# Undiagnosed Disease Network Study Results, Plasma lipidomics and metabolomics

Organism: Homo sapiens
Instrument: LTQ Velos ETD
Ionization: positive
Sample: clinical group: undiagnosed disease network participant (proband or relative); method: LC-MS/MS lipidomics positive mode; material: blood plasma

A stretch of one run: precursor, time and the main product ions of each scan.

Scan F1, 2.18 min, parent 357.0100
117.1210 (5), 132.8673 (7), 177.1656 (8), 229.2326 (7), 247.1511 (15), 254.2440 (5), 264.2733 (5), 265.0779 (21), 283.0571 (6), 294.0058 (6), 294.9862 (72), 296.2745 (14), 297.0744 (83), 297.9674 (9), 299.0089 (19), 311.0322 (100), 312.0983 (10), 313.0097 (26), 338.9842 (75), 340.0707 (28), 348.7652 (10), 353.0762 (4)

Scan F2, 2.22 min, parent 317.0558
133.0161 (3), 137.0440 (3), 167.1187 (3), 186.1326 (4), 202.1859 (3), 221.2559 (6), 244.1545 (10), 249.1714 (4), 253.1045 (3), 257.2236 (3), 259.1613 (11), 270.2375 (4), 271.0630 (43), 272.1143 (3), 273.2212 (3), 274.3261 (4), 281.0731 (3), 285.3200 (5), 289.1220 (63), 290.1093 (4), 299.0342 (100), 300.2759 (10)

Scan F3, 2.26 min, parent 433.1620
335.0583 (4), 346.0027 (7), 375.1612 (21), 388.2004 (1), 389.1181 (1), 390.6736 (1), 392.1096 (1), 394.9631 (1), 396.9886 (7), 401.2811 (2), 414.2996 (2), 415.1969 (18), 416.1754 (100)

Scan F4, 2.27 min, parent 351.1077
144.0070 (5), 163.1172 (12), 164.1226 (15), 168.8505 (4), 171.1201 (8), 177.9138 (6), 191.0898 (10), 192.0960 (36), 193.1015 (25), 201.0455 (7), 210.1283 (10), 211.1335 (20), 217.0276 (43), 222.8306 (5), 235.0007 (7), 235.0384 (30), 247.9886 (5), 261.0169 (23), 263.0334 (57), 304.3173 (9), 307.0231 (100), 323.9111 (6)

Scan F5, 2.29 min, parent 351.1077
123.0344 (12), 163.1046 (8), 171.1224 (7), 172.2090 (9), 192.0920 (8), 193.0766 (7), 209.1633 (8), 210.1538 (43), 211.1251 (100), 212.0666 (10), 218.0473 (12), 219.2145 (8), 253.1274 (17), 262.8036 (21), 291.1047 (9), 293.0095 (16), 304.2319 (15), 305.3303 (21), 306.9786 (50), 331.2930 (15), 332.2842 (47), 333.2667 (85)

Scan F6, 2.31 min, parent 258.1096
104.1068 (100), 124.9998 (6), 184.0734 (10), 258.1129 (64)

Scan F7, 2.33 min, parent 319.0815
110.0646 (100), 111.0680 (9), 134.0906 (7), 162.1103 (7), 163.1167 (33), 164.1223 (17), 166.0502 (6), 188.0706 (31), 192.0951 (9), 193.1006 (6), 201.0542 (7), 255.1130 (7), 256.0966 (94), 271.1679 (15), 272.1736 (33), 273.1230 (10), 273.1778 (17), 274.1062 (11), 284.0915 (41), 290.0645 (19), 301.1193 (9), 302.1019 (96)

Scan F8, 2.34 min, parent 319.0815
151.1349 (2), 163.1543 (7), 164.0922 (4), 192.1025 (2), 194.2032 (3), 198.0503 (2), 201.1905 (2), 255.1900 (2), 259.0747 (2), 270.1493 (1), 271.2539 (5), 272.1750 (12), 273.1873 (12), 275.2664 (3), 277.1883 (2), 284.2222 (1), 287.2471 (2), 291.2735 (1), 299.2285 (4), 300.1907 (16), 301.2221 (35), 302.1190 (100)

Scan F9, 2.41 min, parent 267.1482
59.0779 (100), 117.0810 (77), 123.0816 (2), 127.0676 (3), 169.0558 (10), 171.2099 (2), 183.2138 (3), 191.0226 (2), 192.9489 (3), 197.1532 (3), 207.0754 (3), 209.0253 (8), 220.2767 (9), 221.1927 (9), 225.1231 (3), 226.1471 (3), 231.2360 (6), 235.1816 (2), 239.2426 (15), 248.2005 (8), 249.1898 (52), 250.2778 (7)

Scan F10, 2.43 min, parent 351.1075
163.1297 (11), 165.1239 (5), 192.1293 (9), 193.2474 (9), 203.2512 (5), 210.0895 (59), 211.1283 (100), 212.2265 (12), 218.2347 (6), 250.2308 (6), 275.2228 (5), 277.2640 (6), 287.2354 (4), 303.1725 (15), 305.3660 (25), 307.1711 (12), 315.1160 (6), 319.2854 (6), 331.3827 (26), 332.3549 (55), 333.3499 (67), 334.0865 (4)

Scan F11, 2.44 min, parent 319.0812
94.1106 (3), 105.1406 (3), 163.1721 (11), 171.0763 (3), 190.8136 (7), 192.0235 (4), 207.0506 (4), 236.2547 (4), 259.1718 (8), 260.2513 (3), 261.1427 (9), 272.2664 (13), 273.3202 (22), 275.2562 (8), 283.1424 (9), 287.2204 (6), 290.3438 (4), 291.3192 (3), 296.2615 (5), 300.2600 (10), 301.2049 (65), 302.1683 (100)

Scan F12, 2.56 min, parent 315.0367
97.0307 (3), 165.1213 (1), 180.1094 (2), 182.1858 (2), 219.0378 (5), 227.0612 (2), 229.2563 (1), 233.0413 (8), 239.1859 (2), 240.9084 (1), 255.0140 (6), 257.8832 (5), 266.2319 (2), 269.1396 (3), 270.2521 (2), 272.2647 (2), 282.2032 (3), 282.9599 (100), 283.9963 (4), 287.2726 (13), 297.1174 (28), 298.2721 (4)

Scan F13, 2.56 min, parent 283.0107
89.1258 (39), 91.0878 (1), 97.1123 (2), 105.0213 (3), 133.0857 (83), 165.8413 (1), 177.1993 (100), 177.9086 (2), 195.2026 (27), 196.1651 (11), 199.1824 (2), 200.0534 (2), 225.1994 (2), 227.1140 (2), 237.2416 (1), 239.2463 (11), 247.2187 (2), 251.2013 (2), 255.0116 (4), 264.3136 (2), 265.2934 (31), 266.2288 (4)

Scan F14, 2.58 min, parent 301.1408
219.0982 (1), 237.0496 (1), 240.2314 (1), 241.0970 (1), 245.0777 (1), 255.1131 (11), 283.1075 (2), 301.1434 (100)

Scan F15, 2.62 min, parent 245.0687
63.0963 (5), 81.0485 (17), 85.1207 (5), 97.0902 (5), 114.0146 (11), 127.1244 (48), 134.9984 (5), 141.1195 (11), 147.1629 (6), 163.0549 (26), 170.1721 (6), 171.1349 (22), 173.0327 (6), 181.1166 (40), 185.1090 (9), 186.2010 (5), 187.0493 (8), 188.2347 (7), 199.1172 (11), 213.2190 (100), 217.0971 (7), 228.2784 (24)

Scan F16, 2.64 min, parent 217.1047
73.0616 (4), 101.0858 (10), 107.1472 (6), 112.1094 (18), 113.0882 (8), 117.1100 (4), 131.0969 (5), 135.0642 (31), 145.1346 (32), 146.0973 (19), 155.1750 (10), 157.1122 (4), 158.0430 (12), 160.9921 (6), 163.1579 (6), 167.0960 (10), 175.9791 (22), 181.1006 (26), 188.9990 (18), 199.1221 (100)

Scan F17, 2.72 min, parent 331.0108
109.1149 (4), 203.1240 (8), 225.0814 (5), 231.1124 (6), 243.0478 (7), 248.2949 (8), 249.1017 (90), 253.1118 (11), 253.9954 (5), 255.0496 (9), 256.1643 (5), 263.0945 (9), 269.1036 (16), 271.1465 (27), 272.0774 (14), 285.3241 (6), 287.0132 (100), 299.0862 (60), 303.3630 (6), 312.2401 (11), 313.2128 (39), 314.1935 (14)

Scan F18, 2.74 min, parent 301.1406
128.9533 (1), 136.9421 (1), 136.9495 (1), 139.1113 (1), 241.1445 (1), 245.0795 (1), 255.1131 (6), 269.1356 (1), 283.1053 (1), 301.1451 (100)

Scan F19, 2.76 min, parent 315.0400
85.0930 (6), 138.1177 (4), 170.1696 (4), 185.0941 (6), 189.1595 (5), 193.0929 (4), 215.1493 (4), 219.0788 (5), 227.1483 (12), 228.2164 (7), 233.1385 (14), 240.2375 (5), 241.2211 (8), 255.2454 (31), 256.2304 (6), 265.0606 (4), 269.1776 (10), 271.2528 (6), 283.0918 (76), 287.1675 (13), 297.1593 (100), 298.1761 (11)

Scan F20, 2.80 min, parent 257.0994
104.9977 (2), 115.9017 (6), 117.1065 (23), 119.0387 (1), 125.0583 (4), 131.1209 (7), 159.1099 (100), 169.1265 (1), 175.0259 (1), 179.1722 (2), 183.1406 (7), 197.2121 (5), 214.2322 (2), 215.1048 (6), 225.1421 (8), 227.1567 (2), 229.1525 (4), 238.2477 (10), 239.2146 (41), 240.2004 (16), 240.9270 (2), 242.9552 (2)

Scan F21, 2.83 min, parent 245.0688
118.8859 (11), 128.9535 (100), 162.9312 (13), 213.0832 (17), 217.1824 (12), 242.1474 (14), 245.0668 (54)

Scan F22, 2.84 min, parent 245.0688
83.0905 (4), 111.0888 (12), 127.0794 (18), 133.1548 (7), 139.1252 (13), 141.0572 (7), 145.1529 (9), 163.0467 (6), 168.2001 (8), 170.1187 (16), 181.1625 (20), 189.0694 (5), 197.0228 (10), 201.0771 (25), 227.2449 (100), 228.2089 (45)

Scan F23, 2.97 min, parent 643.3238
144.9211 (6), 234.1363 (7), 256.9995 (7), 289.1809 (8), 299.1387 (100), 342.2295 (8), 349.9770 (7), 447.1198 (7), 457.4706 (6), 482.5127 (7), 580.8126 (7), 617.4006 (8)

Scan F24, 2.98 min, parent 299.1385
88.1041 (25), 123.0812 (16), 130.9634 (16), 199.2523 (68), 211.2639 (35), 212.2718 (13), 225.1806 (15), 227.0824 (13), 239.0787 (75), 240.0472 (58), 241.0886 (42), 253.2160 (17), 254.1063 (15), 255.2770 (77), 256.1866 (14), 258.2429 (87), 267.1775 (70), 271.2059 (46), 272.1985 (20), 281.2765 (100), 282.2362 (40), 285.2620 (19)

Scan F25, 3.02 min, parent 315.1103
135.1209 (1), 153.1374 (8), 154.0651 (1), 157.1898 (2), 165.0575 (1), 171.1418 (1), 212.0649 (1), 217.1215 (2), 255.1392 (100), 256.1614 (39), 257.2701 (1), 269.1890 (3), 275.1414 (1), 279.1852 (2), 283.1372 (8), 287.0949 (5), 297.1460 (18), 298.2371 (4)

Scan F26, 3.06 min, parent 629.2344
331.0344 (100), 331.9833 (10), 343.0245 (33), 344.0584 (4), 345.3253 (1), 371.3373 (4), 509.3342 (1), 510.0790 (1), 543.6146 (1), 546.2827 (1), 547.2156 (2), 569.0469 (11), 571.1923 (4), 585.1315 (6), 586.9873 (1), 593.3369 (1), 597.1997 (2), 610.6727 (6), 611.5261 (4), 612.4749 (1), 619.8940 (2), 629.2419 (9)

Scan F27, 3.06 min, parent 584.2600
128.9532 (2), 227.1177 (4), 269.1054 (4), 271.1077 (2), 285.1236 (2), 286.1310 (55), 297.1234 (21), 298.1270 (13), 299.1389 (100), 300.1430 (4), 462.2015 (1), 494.1208 (1), 511.2344 (5), 525.2502 (4), 540.2727 (2), 566.2453 (1), 567.2265 (1), 569.2382 (7), 584.2591 (42)

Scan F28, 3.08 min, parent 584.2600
284.0441 (11), 285.2604 (8), 286.1372 (74), 297.0381 (34), 298.2007 (17), 299.0612 (100), 300.1399 (21), 301.1280 (7), 335.2092 (12), 462.2475 (8), 467.2646 (9), 481.2591 (7), 494.2479 (8), 502.0882 (7), 508.2603 (10), 511.1588 (23), 525.3055 (17), 526.9982 (9), 540.3239 (23), 566.0149 (19), 567.2249 (34), 569.1642 (13)

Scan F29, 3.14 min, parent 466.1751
109.0692 (4), 115.9591 (4), 128.9528 (7), 164.9209 (5), 226.7919 (4), 227.8752 (3), 254.7900 (3), 320.3793 (4), 337.0225 (20), 393.0863 (100), 410.2940 (4), 423.0190 (3), 449.1478 (10)

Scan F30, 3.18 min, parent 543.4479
116.9111 (3), 128.9537 (14), 175.2008 (3), 183.8737 (4), 185.8000 (4), 208.1688 (7), 209.2020 (9), 210.0857 (3), 210.1852 (83), 226.1807 (6), 227.2116 (100), 228.1963 (5), 273.7910 (4), 417.3466 (11), 418.3311 (9), 435.3576 (36), 436.3410 (13), 445.8590 (4), 453.3692 (59)
